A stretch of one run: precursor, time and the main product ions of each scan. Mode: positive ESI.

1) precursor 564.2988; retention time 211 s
strong (>30%): 546.2491 564.2985
medium (5-30%): 177.1169 193.0457 205.1448 215.0861 238.1463 298.1156 325.1375 329.1732 376.2113 519.2469 528.3459 539.2719 544.2760 561.3251 561.3924 562.3925

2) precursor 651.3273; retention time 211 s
strong (>30%): 634.3068 635.3180
medium (5-30%): 160.0959 176.1227 193.0507 232.9825 248.1451 292.1780 306.1885 350.2107 352.1368 396.1704 440.1957 455.2083 484.2141 485.2201 528.2448 606.3037

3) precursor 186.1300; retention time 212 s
strong (>30%): 163.1155
medium (5-30%): 97.0629 98.9590 99.0633 102.0371 119.9747 122.1028 128.9732 139.1164 141.1287 145.1032 145.9574 157.1088 162.1300 181.1264
weak (<5%): 95.0910 182.9493

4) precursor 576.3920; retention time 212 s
strong (>30%): 576.3994
medium (5-30%): 101.0611 103.0676 127.0358 133.0869 178.1317 193.0500 205.1455 235.1501 237.0774 263.1439 293.1978 335.8676 337.2204 423.2537 443.3046 550.3121 559.3700

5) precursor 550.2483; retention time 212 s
strong (>30%): 193.0509 237.0772 550.2455
medium (5-30%): 131.0749 149.0229 232.1297 233.1326 325.1319 376.2330 398.2427 491.0488 493.3000 511.0663 520.4984 533.2462 534.2245 548.2354 548.3094

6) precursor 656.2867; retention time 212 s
strong (>30%): 656.2929
medium (5-30%): 96.9212 285.0108 398.1705 450.1769 455.1011 585.2784 595.2816 597.1053 626.2759 636.3136 653.2869 654.1161
weak (<5%): 193.0568 263.0556 392.2292 554.9985 593.9178

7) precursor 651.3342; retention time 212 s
strong (>30%): 396.1686 634.3094 635.3029 636.3187 651.3437
medium (5-30%): 174.1172 193.0461 208.9880 237.0737 316.1853 454.1990 484.2199 509.8244 576.7906 581.3448 587.2894 649.0165 649.3217

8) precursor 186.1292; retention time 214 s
strong (>30%): 163.1132 186.1295
medium (5-30%): 97.0435 101.9444 111.0785 123.1127 145.1091 145.9336 164.1097 164.1234 181.1233
weak (<5%): 131.1317 164.1532

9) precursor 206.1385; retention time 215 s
strong (>30%): 206.1388
medium (5-30%): 188.1282

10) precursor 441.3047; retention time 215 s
strong (>30%): 87.0440 103.0763 147.1016 161.1164 205.1573 237.0806 307.2131 348.1997 354.1443 395.2921 441.3069
medium (5-30%): 101.0592 177.1144 247.1520 271.1264 356.6523 362.9969 439.3363

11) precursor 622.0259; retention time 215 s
strong (>30%): 193.0500 620.4229 622.0295
medium (5-30%): 103.0754 147.0982 205.0384 237.0769 270.9218 455.0573 455.9857 526.8250 540.0034 578.2543 603.4053 604.2153 612.8806 617.8458 620.3607

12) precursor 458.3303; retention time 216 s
strong (>30%): 441.3120 458.3329
medium (5-30%): 101.0597 103.0763 129.0867 133.0729 133.0936 147.1069 161.1153 172.1016 205.1447 209.1137 229.1327 249.1681 319.2400 381.2429 422.2159 442.3036

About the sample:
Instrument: maXis
Run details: run type: blank
Title: skin swabs
